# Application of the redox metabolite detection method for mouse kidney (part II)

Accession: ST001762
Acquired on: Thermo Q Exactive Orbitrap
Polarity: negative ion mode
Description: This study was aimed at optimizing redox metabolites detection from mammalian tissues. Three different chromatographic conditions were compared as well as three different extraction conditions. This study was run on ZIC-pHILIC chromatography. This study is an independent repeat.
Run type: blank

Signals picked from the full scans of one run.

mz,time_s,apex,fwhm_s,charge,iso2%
170.119,218,2.9e4,13,-,-
311.296,218,2.8e4,15,-,-
117.929,218,2.6e4,6,-,-
523.832,218,2.4e4,6,-,-
197.958,219,4.5e4,13,-,-
147.030,219,4.5e4,25,-,-
156.952,219,3.6e4,19,-,-
227.129,219,3.1e4,12,-,-
163.077,219,3.0e4,7,-,-
237.871,219,2.9e4,6,-,-
425.864,219,2.5e4,6,-,-
223.077,219,2.5e4,13,-,-
99.045,221,5.0e4,48,-,-
110.025,221,4.0e4,33,-,-
130.993,221,2.9e4,31,-,-
465.305,221,2.4e4,4,-,-
170.028,222,3.9e4,33,-,-
88.988,222,3.4e4,13,-,-
442.835,222,2.7e4,21,-,-
137.024,224,4.6e4,37,-,-
139.938,224,3.0e4,16,-,-
141.056,224,2.7e4,10,-,-
123.009,224,2.7e4,10,-,-
242.176,224,2.4e4,4,-,-
168.050,225,3.7e4,12,-,-
169.123,225,3.3e4,12,-,-
111.045,225,3.2e4,6,-,-
253.144,225,3.2e4,15,-,-
466.988,225,3.0e4,4,-,-
433.028,225,2.6e4,6,-,-
226.181,225,2.5e4,7,-,-
125.900,227,5.0e4,7,-,-
150.002,227,3.2e4,10,-,-
192.103,227,2.8e4,22,-,-
196.867,228,4.6e4,9,-,-
236.105,228,4.2e4,26,-,-
367.359,228,3.7e4,12,-,-
147.030,228,3.4e4,6,-,-
227.129,228,2.6e4,4,-,-
166.051,228,2.6e4,7,-,-
236.870,228,2.4e4,9,-,-
103.040,230,4.5e4,27,-,-
163.077,230,3.5e4,10,-,-
225.186,231,5.7e4,6,-,-
110.025,231,3.9e4,19,-,-
262.907,231,3.6e4,9,-,-
162.894,231,3.2e4,9,-,-
149.061,231,2.9e4,6,-,-
312.011,231,2.8e4,6,-,-
139.076,231,2.7e4,7,-,-
201.113,231,2.7e4,7,-,-
258.985,231,2.4e4,6,-,-
137.967,233,5.3e4,21,-,-
187.098,233,4.0e4,12,-,-
170.119,233,3.2e4,7,-,-
169.123,233,3.2e4,7,-,-
159.103,233,3.0e4,15,-,-
490.411,233,3.0e4,16,-,-
111.009,233,2.6e4,6,-,-
182.931,233,2.6e4,10,-,-
74.994,233,2.6e4,16,-,-
236.125,233,2.4e4,9,-,-
101.981,234,5.2e4,36,-,-
128.997,234,4.6e4,73,-,-
213.143,234,4.0e4,57,-,-
180.034,234,4.0e4,13,-,-
88.040,234,3.8e4,16,-,-
314.887,234,3.3e4,8,-,-
431.030,234,3.0e4,4,-,-
211.145,234,3.0e4,6,-,-
235.134,234,2.9e4,7,-,-
267.143,234,2.6e4,4,-,-
277.145,234,2.6e4,7,-,-
419.859,234,2.5e4,6,-,-
234.872,234,2.5e4,6,-,-
302.928,234,2.5e4,9,-,-
416.843,235,2.8e4,42,-,-
111.020,236,5.5e4,45,-,-
197.958,236,5.3e4,15,-,-
194.082,236,4.3e4,54,-,-
207.012,236,4.0e4,21,-,-
219.940,236,3.9e4,9,-,-
265.164,236,3.6e4,4,-,-
117.929,236,2.5e4,6,-,-
123.056,236,2.5e4,12,-,-
155.071,237,5.3e4,43,-,-
196.011,237,4.6e4,19,-,-
178.096,237,3.4e4,6,-,-
156.955,237,3.1e4,9,-,-
313.079,237,2.8e4,10,-,-
207.945,237,2.8e4,9,-,-
96.009,237,2.6e4,6,-,-
460.330,237,2.5e4,22,-,-
225.150,237,2.4e4,4,-,-
234.932,239,3.7e4,11,-,-
166.015,239,3.4e4,7,-,-
132.924,239,3.4e4,10,-,-
238.870,239,3.4e4,9,-,-
337.206,239,3.2e4,7,-,-
173.118,239,3.1e4,10,-,-
141.056,239,2.9e4,10,-,-
436.829,239,2.6e4,3,-,-
194.989,239,2.6e4,6,-,-
300.911,239,2.4e4,6,-,-
221.182,240,3.5e4,11,-,-
305.212,240,2.7e4,43,-,-
206.163,240,2.6e4,13,-,-
154.015,240,2.5e4,6,-,-
168.050,242,4.8e4,18,-,-
150.002,242,4.3e4,24,-,-
99.009,242,4.0e4,19,-,-
328.879,242,3.5e4,7,-,-
100.041,242,3.3e4,9,-,-
139.938,242,3.1e4,16,-,-
267.160,242,3.1e4,6,-,-
270.252,243,4.3e4,16,-,-
196.867,243,2.9e4,9,-,-
180.989,243,2.8e4,21,-,-
361.888,243,2.7e4,4,-,-
91.040,245,4.5e4,12,-,-
169.123,245,4.1e4,43,-,-
234.158,245,4.0e4,6,-,-
277.931,245,3.4e4,6,-,-
236.125,245,2.8e4,7,-,-
153.092,245,2.7e4,7,-,-
429.033,245,2.4e4,3,-,-
113.097,245,2.4e4,6,-,-
348.883,246,3.4e4,4,-,-
322.893,246,3.1e4,9,-,-
170.119,246,2.8e4,7,-,-
460.331,246,2.6e4,7,-,-
127.897,246,2.5e4,6,-,-
310.902,248,4.2e4,6,-,-
355.188,248,3.9e4,6,-,-
292.891,248,3.6e4,7,-,-
361.888,248,3.0e4,4,-,-
88.988,248,2.8e4,13,-,-
227.195,248,2.5e4,4,-,-
125.900,249,4.4e4,6,-,-
122.025,249,4.1e4,30,-,-
201.113,249,3.8e4,19,-,-
226.181,249,3.6e4,4,-,-
438.866,249,2.9e4,7,-,-
466.988,249,2.8e4,4,-,-
429.033,249,2.6e4,4,-,-
169.087,251,5.9e4,16,-,-
118.041,251,5.9e4,31,-,-
220.147,251,5.3e4,6,-,-
454.318,251,4.3e4,27,-,-
141.056,251,3.5e4,6,-,-
143.035,251,3.3e4,12,-,-
156.955,251,3.2e4,16,-,-
159.894,251,3.2e4,6,-,-
74.994,251,3.1e4,13,-,-
239.129,251,3.1e4,4,-,-
123.009,251,2.9e4,6,-,-
224.166,251,2.7e4,4,-,-
130.095,251,2.5e4,9,-,-
157.051,252,4.2e4,99,-,-
188.952,252,4.2e4,19,-,-
149.061,252,3.3e4,9,-,-
132.868,252,2.7e4,12,-,-
254.907,252,2.4e4,9,-,-
196.867,254,4.3e4,43,-,-
192.103,254,2.5e4,22,-,-
114.020,255,4.4e4,67,-,-
310.902,255,4.1e4,6,-,-
92.022,255,3.7e4,12,-,-
116.035,255,3.3e4,9,-,-
93.018,255,2.8e4,15,-,-
236.953,255,2.5e4,4,-,-
147.030,257,4.6e4,36,-,-
297.244,257,4.3e4,18,-,-
188.093,257,3.8e4,16,-,-
227.165,257,3.0e4,6,-,-
193.123,257,2.7e4,6,-,-
113.097,257,2.7e4,7,-,-
348.883,257,2.7e4,10,-,-
267.144,257,2.6e4,10,-,-
250.948,258,4.2e4,12,-,-
309.280,258,4.2e4,3,-,-
173.118,258,3.5e4,9,-,-
169.135,258,3.2e4,16,-,-
327.180,258,3.2e4,24,-,-
190.949,258,3.0e4,10,-,-
260.129,258,2.5e4,6,-,-
185.082,259,5.4e4,22,-,-
259.921,259,4.9e4,10,-,-
113.024,259,4.3e4,15,-,-
173.082,259,4.2e4,36,-,-
139.077,259,3.6e4,9,-,-
259.932,259,3.3e4,9,-,-
86.025,259,3.0e4,16,-,-
233.191,259,2.4e4,3,-,-
214.833,261,3.5e4,10,-,-
236.096,261,3.4e4,4,-,-
272.883,261,3.2e4,9,-,-
424.870,261,3.1e4,7,-,-
279.907,261,2.7e4,6,-,-
298.047,261,2.4e4,6,-,-
